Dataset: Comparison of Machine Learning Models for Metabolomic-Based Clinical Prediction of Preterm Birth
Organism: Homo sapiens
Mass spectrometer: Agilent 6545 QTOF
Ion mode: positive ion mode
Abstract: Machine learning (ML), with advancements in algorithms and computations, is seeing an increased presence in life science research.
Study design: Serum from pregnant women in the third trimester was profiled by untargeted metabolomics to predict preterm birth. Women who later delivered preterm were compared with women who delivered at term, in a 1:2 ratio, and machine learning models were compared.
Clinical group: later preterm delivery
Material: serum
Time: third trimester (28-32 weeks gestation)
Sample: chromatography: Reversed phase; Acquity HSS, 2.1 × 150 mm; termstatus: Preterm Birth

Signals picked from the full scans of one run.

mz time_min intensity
287.109 3.20 1.1e3
363.068 3.21 4.1e3
211.094 3.21 2.6e3
146.117 3.21 1.5e3
208.094 3.21 1.3e3
193.083 3.21 1.2e3
126.055 3.21 7.5e2
185.128 3.21 3.4e3
144.138 3.21 1.9e3
126.091 3.21 6.2e2
84.960 3.22 1.9e3
221.090 3.23 1.5e3
165.052 3.24 9.1e2
190.143 3.25 1.5e3
340.195 3.25 1.3e3
362.177 3.25 9.8e2
261.122 3.25 2.3e3
214.143 3.25 2.1e3
143.070 3.25 1.7e3
334.172 3.25 7.2e2
115.075 3.25 6.7e2
180.063 3.25 6.7e2
306.149 3.26 1.9e3
162.128 3.26 3.6e3
249.064 3.27 1.2e3
169.017 3.27 9.9e2
102.033 3.27 9.7e2
335.156 3.27 8.4e2
165.112 3.28 2.7e3
491.655 3.28 1.4e3
944.356 3.28 7.5e2
472.682 3.28 7.3e2
966.338 3.28 7.3e2
421.288 3.28 7.2e2
295.200 3.28 6.1e2
276.143 3.28 2.4e3
175.034 3.28 1.7e3
260.110 3.28 1.4e3
153.051 3.28 1.0e3
164.068 3.28 7.6e2
273.130 3.29 1.0e3
283.164 3.29 1.3e3
244.128 3.29 1.1e3
258.169 3.31 1.6e3
256.115 3.31 7.3e2
272.111 3.31 6.3e2
468.239 3.31 1.9e3
274.125 3.31 1.5e3
446.257 3.31 1.3e3
255.083 3.31 1.0e3
250.105 3.31 9.1e2
271.078 3.31 8.6e2
147.041 3.31 7.4e2
191.092 3.32 2.5e3
269.119 3.33 9.4e2
222.112 3.33 6.4e2
170.154 3.34 1.7e3
582.297 3.34 1.3e3
220.058 3.34 6.9e2
323.156 3.35 2.2e3
195.073 3.35 1.9e3
199.057 3.35 1.6e3
254.099 3.35 9.7e2
182.082 3.35 1.0e3
89.530 3.35 1.0e3
378.171 3.35 7.5e2
247.048 3.36 1.9e3
351.151 3.36 1.2e3
191.029 3.36 8.3e2
141.138 3.36 7.2e2
127.074 3.36 4.0e3
229.104 3.36 3.3e3
139.073 3.36 1.1e3
145.085 3.36 1.0e3
464.234 3.36 9.3e2
167.996 3.36 9.1e2
277.117 3.36 8.3e2
201.043 3.36 8.1e2
378.198 3.36 7.4e2
241.068 3.37 1.9e3
206.117 3.37 1.8e3
334.172 3.37 1.6e3
228.098 3.37 9.0e2
351.223 3.37 8.3e2
432.208 3.37 2.1e3
445.240 3.37 1.9e3
225.110 3.37 1.7e3
367.182 3.37 1.4e3
260.148 3.37 1.3e3
485.356 3.37 9.2e2
337.172 3.37 6.9e2
167.068 3.37 6.0e2
367.148 3.38 3.1e3
243.182 3.38 2.8e3
184.097 3.38 1.0e3
237.073 3.38 7.9e2
127.123 3.39 1.8e3
395.177 3.39 1.3e3
163.034 3.39 1.2e3
506.245 3.39 1.2e3
228.132 3.39 9.0e2
210.196 3.39 2.4e3
321.143 3.39 1.9e3
357.125 3.39 1.3e3
318.151 3.39 7.4e2
438.228 3.39 6.3e2
316.162 3.39 6.1e2
227.089 3.40 3.8e3
249.157 3.40 2.0e3
179.115 3.40 1.7e3
120.080 3.40 1.2e3
299.159 3.40 9.2e2
227.174 3.40 7.1e2
298.095 3.40 6.9e2
255.170 3.40 6.3e2
394.205 3.41 6.3e2
293.146 3.41 2.5e3
225.121 3.41 1.5e3
139.553 3.41 1.3e3
277.102 3.42 2.3e3
340.090 3.42 1.0e3
89.059 3.42 7.6e2
223.143 3.42 7.5e2
195.149 3.43 1.7e3
201.110 3.43 1.3e3
87.028 3.43 1.1e3
73.064 3.43 8.1e2
107.541 3.44 8.0e2
213.196 3.44 8.0e2
145.016 3.44 7.0e2
219.053 3.44 2.2e3
167.002 3.44 1.3e3
111.043 3.44 1.2e3
133.051 3.44 6.3e2
264.138 3.45 1.1e3
151.039 3.45 7.5e2
173.018 3.45 9.9e2
346.175 3.45 6.0e2
117.102 3.46 1.7e3
221.169 3.46 7.5e2
542.293 3.46 4.4e3
478.250 3.46 2.3e3
203.053 3.46 1.9e3
395.235 3.46 6.6e2
170.060 3.47 4.5e3
390.198 3.47 3.6e3
130.065 3.47 2.1e3
200.128 3.47 1.4e3
332.131 3.47 1.3e3
117.057 3.47 1.2e3
379.182 3.47 9.4e2
178.084 3.47 8.7e2
253.126 3.47 8.4e2
91.054 3.47 7.4e2
420.208 3.47 6.1e2
372.188 3.47 4.5e3
297.091 3.47 4.2e3
409.186 3.47 2.3e3
143.072 3.47 1.7e3
249.061 3.47 1.7e3
289.048 3.47 7.2e2
492.229 3.47 6.9e2
115.054 3.47 6.3e2
394.232 3.48 2.8e3
160.075 3.48 1.1e3
142.065 3.48 1.0e3
267.132 3.48 1.0e3
228.159 3.48 9.9e2
302.146 3.48 9.2e2
462.219 3.48 6.1e2
431.225 3.49 3.1e3
247.114 3.49 1.2e3
195.063 3.49 1.1e3
515.281 3.49 1.4e3
301.124 3.49 1.3e3
406.199 3.49 7.0e2
349.145 3.50 1.7e3
464.235 3.50 1.2e3
384.221 3.50 9.8e2
200.089 3.50 1.2e3
161.065 3.50 7.2e2
219.110 3.51 3.7e3
114.091 3.51 1.5e3
321.150 3.51 1.9e3
289.124 3.51 1.9e3
269.099 3.51 1.7e3
185.128 3.52 1.4e3
512.265 3.52 1.0e3
490.283 3.52 8.3e2
172.052 3.52 7.9e2
373.191 3.52 9.1e2
255.132 3.52 6.0e2
236.128 3.54 3.3e3
173.107 3.54 1.7e3
289.088 3.54 1.5e3
237.159 3.54 1.3e3
197.128 3.54 8.5e2
61.007 3.54 8.3e2
235.154 3.54 7.4e2
445.240 3.54 4.2e3
